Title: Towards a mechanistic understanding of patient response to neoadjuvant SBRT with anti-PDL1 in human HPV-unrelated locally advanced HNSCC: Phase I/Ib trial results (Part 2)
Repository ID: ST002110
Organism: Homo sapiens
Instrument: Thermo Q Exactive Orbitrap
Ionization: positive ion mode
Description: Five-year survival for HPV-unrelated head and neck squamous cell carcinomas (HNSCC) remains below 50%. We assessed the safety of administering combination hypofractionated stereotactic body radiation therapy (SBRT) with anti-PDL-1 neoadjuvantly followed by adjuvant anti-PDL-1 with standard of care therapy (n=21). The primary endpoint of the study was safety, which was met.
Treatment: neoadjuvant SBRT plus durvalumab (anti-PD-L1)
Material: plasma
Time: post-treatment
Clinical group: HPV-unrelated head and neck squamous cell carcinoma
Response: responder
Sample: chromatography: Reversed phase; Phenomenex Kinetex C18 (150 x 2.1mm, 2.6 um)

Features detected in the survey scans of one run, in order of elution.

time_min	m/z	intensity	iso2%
1.70	313.426	1.2e5	-
1.70	254.123	9.2e4	-
1.70	511.201	8.5e4	-
1.70	275.111	8.0e4	-
1.70	183.065	8.0e4	-
1.70	293.412	5.5e4	-
1.70	85.028	2.6e4	-
1.71	755.704	4.1e4	-
1.71	209.154	2.4e4	-
1.71	126.972	3.3e5	-
1.71	195.123	2.9e5	-
1.71	243.099	2.6e5	-
1.71	521.901	1.7e5	-
1.71	103.050	1.3e5	-
1.71	709.936	1.0e5	-
1.71	165.112	8.3e4	-
1.71	255.231	6.5e4	-
1.71	283.263	6.4e4	-
1.71	749.697	4.5e4	-
1.71	759.726	4.0e4	-
1.72	145.979	4.5e5	-
1.72	212.143	4.5e5	-
1.72	191.978	3.5e5	-
1.72	200.972	2.7e5	-
1.72	721.695	2.6e5	-
1.72	148.953	2.3e5	-
1.72	147.977	2.2e5	-
1.72	151.096	1.7e5	-
1.72	98.984	1.3e5	-
1.72	169.977	1.3e5	-
1.72	131.962	1.3e5	-
1.72	391.284	7.4e4	-
1.72	738.722	7.1e4	-
1.72	155.070	6.5e4	-
1.72	109.101	4.9e4	-
1.72	158.081	4.4e4	-
1.72	215.128	4.4e4	-
1.72	125.964	4.4e4	-
1.72	152.939	4.2e4	-
1.72	150.128	3.4e5	-
1.72	128.951	2.5e5	-
1.72	137.987	2.2e5	-
1.72	256.175	1.9e5	-
1.72	126.091	1.3e5	-
1.72	158.991	1.2e5	-
1.72	136.112	1.1e5	-
1.72	99.959	1.0e5	-
1.72	188.978	8.1e4	-
1.72	350.015	7.3e4	-
1.72	178.949	6.7e4	-
1.72	747.697	6.3e4	-
1.72	166.991	6.1e4	-
1.73	132.081	3.9e5	-
1.73	118.065	3.2e5	-
1.73	261.144	2.9e5	-
1.73	227.079	2.6e5	-
1.73	270.154	1.7e5	-
1.73	130.065	1.6e5	-
1.73	794.841	1.5e5	-
1.73	203.091	1.3e5	-
1.73	143.072	1.1e5	-
1.73	354.012	9.2e4	-
1.73	121.028	8.1e4	-
1.73	290.978	7.6e4	-
1.73	125.529	6.7e4	-
1.73	196.993	6.6e4	-
1.73	203.994	6.4e4	-
1.74	287.032	3.7e5	-
1.74	283.014	2.6e5	-
1.74	349.043	2.5e5	-
1.74	215.016	2.4e5	-
1.74	201.008	2.4e5	-
1.74	287.008	2.3e5	-
1.74	107.070	2.3e5	-
1.74	231.120	2.2e5	-
1.74	346.034	2.0e5	-
1.74	217.107	2.0e5	-
1.74	349.007	1.7e5	-
1.74	817.752	1.5e5	-
1.74	283.037	1.5e5	-
1.74	111.039	1.3e5	-
1.74	111.984	1.3e5	-
1.74	816.754	1.3e5	-
1.74	197.128	1.3e5	-
1.74	88.112	1.3e5	-
1.74	120.025	1.3e5	-
1.74	259.013	1.2e5	-
1.74	133.086	1.1e5	-
1.74	180.159	1.1e5	-
1.74	142.991	9.9e4	-
1.74	165.031	9.6e4	-
1.74	249.005	9.4e4	-
1.74	195.113	9.3e4	-
1.74	290.032	9.2e4	-
1.74	125.972	9.1e4	-
1.74	237.087	8.9e4	-
1.74	165.983	7.9e4	-
1.74	149.988	6.6e4	-
1.74	151.112	6.1e4	-
1.74	590.794	4.9e4	-
1.74	174.957	4.3e5	-
1.74	141.994	4.2e5	-
1.74	270.191	3.8e5	-
1.74	171.149	3.5e5	-
1.74	510.862	2.5e5	-
1.74	172.956	2.5e5	-
1.74	328.160	2.2e5	-
1.74	89.060	2.0e5	-
1.74	167.013	1.8e5	-
1.74	217.979	1.7e5	-
1.74	167.107	1.6e5	-
1.74	151.075	1.5e5	-
1.74	199.096	1.5e5	-
1.74	115.075	1.2e5	-
1.74	98.961	1.2e5	-
1.74	153.091	1.2e5	-
1.74	143.107	1.1e5	-
1.74	132.957	1.0e5	-
1.74	155.107	9.8e4	-
1.74	381.986	9.5e4	-
1.74	152.995	9.4e4	-
1.74	123.040	9.1e4	-
1.74	301.140	9.0e4	-
1.74	213.983	8.9e4	-
1.74	108.023	8.4e4	-
1.74	112.518	7.4e4	-
1.74	371.020	5.3e4	-
1.74	87.044	4.6e4	-
1.75	195.993	4.0e5	-
1.75	372.186	2.7e5	-
1.75	179.128	2.6e5	-
1.75	201.110	1.6e5	-
1.75	176.953	1.4e5	-
1.75	134.060	8.1e4	-
1.75	156.102	6.9e4	-
1.75	112.967	6.5e4	-
1.75	142.987	5.9e4	-
1.75	645.818	4.5e5	-
1.75	314.217	4.1e5	-
1.75	112.519	2.2e5	-
1.75	508.846	2.0e5	-
1.75	242.034	1.5e5	-
1.75	416.212	1.5e5	-
1.75	143.981	1.4e5	-
1.75	110.522	1.3e5	-
1.75	173.081	9.8e4	-
1.75	168.999	6.6e4	-
1.75	155.994	5.3e4	-
1.76	829.571	2.6e5	-
1.76	358.243	2.5e5	-
1.76	181.988	1.3e5	-
1.76	228.007	1.3e5	-
1.76	109.022	1.0e5	-
1.76	151.035	9.9e4	-
1.76	199.029	8.5e4	-
1.76	224.011	7.9e4	-
1.76	737.508	4.5e5	-
1.76	737.730	4.0e5	-
1.76	664.058	4.0e5	-
1.76	737.619	3.9e5	-
1.76	663.958	3.8e5	-
1.76	829.697	3.4e5	-
1.76	829.821	3.3e5	-
1.76	829.947	2.8e5	-
1.76	948.223	2.4e5	-
1.76	664.258	2.3e5	-
1.76	287.100	2.2e5	-
1.76	948.079	2.2e5	-
1.76	603.872	2.0e5	-
1.76	176.143	1.4e5	-
1.77	311.206	3.2e5	-
1.77	738.065	1.9e5	-
1.77	85.078	1.6e5	-
1.77	243.063	4.2e5	-
1.77	141.091	3.7e5	-
1.77	299.045	3.0e5	-
1.77	566.427	2.7e5	-
1.77	171.138	2.5e5	-
1.77	123.080	2.4e5	-
1.77	251.175	2.3e5	-
1.77	275.070	1.3e5	-
1.77	550.108	1.2e5	-
1.77	113.059	1.1e5	-
1.77	95.085	9.8e4	-
1.77	98.096	8.9e4	-
1.78	211.115	3.9e5	-
1.78	458.123	3.3e5	-
1.78	462.116	3.0e5	-
1.78	433.164	2.3e5	-
1.78	318.957	2.3e5	-
1.78	172.044	1.1e5	-
1.78	416.285	3.3e5	-
1.78	445.861	2.9e5	-
1.78	966.441	2.6e5	-
1.78	180.065	2.5e5	-
1.78	966.607	2.5e5	-
1.78	966.718	1.6e5	-
1.78	504.337	1.3e5	-
1.78	306.046	1.0e5	-
1.79	237.169	3.2e5	-
1.79	966.498	2.3e5	-
1.79	213.141	1.5e5	-
1.79	343.079	1.4e5	-
1.79	363.237	1.3e5	-
1.79	285.037	1.2e5	-
1.80	167.070	2.6e5	-
1.80	298.222	2.2e5	-
1.80	149.117	1.0e5	-
1.80	242.034	9.0e4	-
1.80	637.761	7.7e4	-
1.80	116.070	7.5e4	-
1.80	252.071	7.3e4	-
1.80	99.959	7.2e4	-
1.80	218.978	3.1e5	-
1.80	124.087	2.6e5	-
1.80	257.167	2.5e5	-
1.80	325.221	2.4e5	-
1.80	204.123	2.2e5	-
1.80	74.096	2.2e5	-
1.80	228.007	2.2e5	-
1.80	167.013	2.0e5	-
1.80	211.144	1.9e5	-
1.80	178.991	1.8e5	-
1.80	172.975	1.5e5	-
1.80	224.011	1.3e5	-
1.80	177.952	1.3e5	-
1.80	132.034	1.2e5	-
1.80	199.988	1.2e5	-
1.80	349.007	1.1e5	-
1.80	93.037	1.1e5	-
1.80	155.107	1.1e5	-
1.80	128.951	1.1e5	-
1.80	73.065	1.0e5	-
1.80	237.019	9.2e4	-
1.80	130.008	8.9e4	-
1.80	130.086	8.9e4	-
1.80	188.978	8.8e4	-
1.80	149.988	8.8e4	-
1.80	182.018	7.6e4	-
1.80	192.022	7.0e4	-
1.80	190.050	5.8e4	-
1.81	430.300	4.1e5	-
1.81	201.112	3.3e5	-
1.81	207.101	3.2e5	-
1.81	112.519	2.9e5	-
1.81	94.045	2.2e5	-
1.81	474.326	2.1e5	-
1.81	161.096	1.5e5	-
1.81	69.045	1.2e5	-
1.81	140.951	8.7e4	-
1.81	81.520	6.8e4	-
1.81	102.034	3.5e5	-
1.81	227.175	1.3e5	-
1.81	518.353	1.1e5	-
1.81	562.379	9.3e4	-
1.82	155.118	4.4e5	-
1.82	172.133	2.5e5	-
1.82	183.020	2.4e5	-
1.82	195.101	1.9e5	-
1.82	120.025	1.4e5	-
1.82	332.243	1.4e5	-
1.82	134.060	1.3e5	-
1.82	98.961	1.2e5	-
1.82	228.159	1.1e5	-
1.82	141.959	1.0e5	-
1.82	113.059	9.6e4	-
1.82	116.524	8.5e4	-
1.82	125.529	8.2e4	-
1.82	399.177	8.1e4	-
1.82	119.014	5.6e4	-
1.82	125.972	5.6e4	-
1.82	398.326	4.3e5	-
1.82	186.221	4.0e5	-
1.82	89.507	2.6e5	-
1.82	301.104	2.1e5	-
1.82	143.981	1.7e5	-
1.82	269.156	1.7e5	-
1.82	312.216	1.7e5	-
1.82	200.012	1.6e5	-
1.82	180.551	1.6e5	-
1.82	138.995	1.6e5	-
1.82	124.956	1.5e5	-
1.82	150.996	1.4e5	-
1.82	139.018	1.3e5	-
1.82	152.995	1.3e5	-
1.82	182.022	1.2e5	-
1.82	377.377	1.1e5	-
1.82	182.012	1.1e5	-
1.82	165.091	1.0e5	-
1.82	192.976	1.0e5	-
1.82	108.023	1.0e5	-
1.82	200.972	8.3e4	-
1.82	132.957	8.3e4	-
1.82	194.975	7.9e4	-
1.82	165.983	7.8e4	-
1.82	168.999	7.3e4	-
1.82	119.090	6.7e4	-
1.82	422.284	6.7e4	-
1.82	69.994	5.2e4	-
1.83	174.957	3.9e5	-
1.83	198.017	3.8e5	-
1.83	659.834	3.5e5	-
1.83	153.993	2.7e5	-
1.83	217.979	2.7e5	-
1.83	185.114	2.7e5	-
1.83	196.017	2.4e5	-
1.83	190.979	2.2e5	-
1.83	91.504	2.2e5	-
1.83	259.117	2.1e5	-
1.83	208.015	1.9e5	-
1.83	172.956	1.8e5	-
1.83	181.988	1.8e5	-
1.83	291.179	1.7e5	-
1.83	213.983	1.7e5	-
1.83	109.022	1.7e5	-
1.83	110.522	1.7e5	-
1.83	313.162	1.5e5	-
1.83	160.983	1.5e5	-
1.83	209.013	1.1e5	-
1.83	306.191	8.7e4	-
1.83	86.060	8.2e4	-
1.83	185.007	7.9e4	-
1.83	166.991	6.5e4	-
1.83	117.091	6.4e4	-
1.83	70.492	6.2e4	-
1.83	164.136	5.7e4	-
1.83	181.086	2.2e5	-
1.83	137.096	1.7e5	-
1.83	183.101	1.4e5	-
1.83	295.211	1.3e5	-
1.83	200.070	1.2e5	-
1.83	130.522	1.2e5	-
1.83	311.146	8.8e4	-
1.83	302.232	8.4e4	-
1.84	85.065	4.4e5	-
1.84	225.112	4.4e5	-
1.84	444.316	2.0e5	-
1.84	400.290	1.8e5	-
1.84	251.185	1.8e5	-
1.84	488.342	1.4e5	-
1.84	473.318	1.1e5	-
1.84	161.117	9.1e4	-
1.84	193.122	8.7e4	-
1.84	125.096	8.6e4	-
1.84	587.813	4.1e5	-
1.84	186.558	3.4e5	-
1.84	242.011	2.1e5	-
1.84	532.368	1.9e5	-
1.84	164.546	1.3e5	-
1.84	252.112	1.3e5	-
1.84	290.055	1.3e5	-
1.84	615.844	1.2e5	-
1.84	81.070	1.2e5	-
1.84	202.216	1.2e5	-
1.84	327.076	1.2e5	-
1.84	143.107	1.2e5	-
1.84	265.104	1.1e5	-
1.84	246.006	1.1e5	-
1.84	327.086	1.0e5	-
1.84	315.179	9.6e4	-
1.84	526.376	8.6e4	-
1.84	126.091	6.6e4	-
1.84	221.117	5.6e4	-
1.85	585.269	3.7e5	-
1.85	133.101	3.6e5	-
1.85	137.132	3.3e5	-
1.85	557.165	2.8e5	-
1.85	527.182	2.8e5	-
1.85	525.181	2.6e5	-
1.85	518.193	2.6e5	-
1.85	170.081	2.5e5	-
1.85	526.183	2.2e5	-
1.85	559.161	2.2e5	-
1.85	489.227	2.1e5	-
1.85	471.277	2.0e5	-
1.85	146.118	1.6e5	-
1.85	259.154	1.6e5	-
1.85	123.117	1.6e5	-
1.85	335.079	1.5e5	-
1.85	289.057	1.3e5	-
1.85	846.906	1.3e5	-
1.85	219.174	9.4e4	-
1.85	283.153	8.2e4	-
1.85	495.331	6.3e4	-
1.86	520.340	3.2e5	-
1.86	186.059	3.2e5	-
1.86	205.143	2.9e5	-
1.86	299.127	2.6e5	-
1.86	244.011	2.6e5	-
1.86	495.236	2.6e5	-
1.86	578.140	2.5e5	-
1.86	185.059	2.4e5	-
1.86	96.081	1.9e5	-
1.86	287.033	1.9e5	-
1.86	380.255	1.8e5	-
1.86	135.080	1.6e5	-
1.86	286.035	1.6e5	-
1.86	277.101	1.6e5	-
1.86	326.032	1.6e5	-
1.86	512.251	1.6e5	-
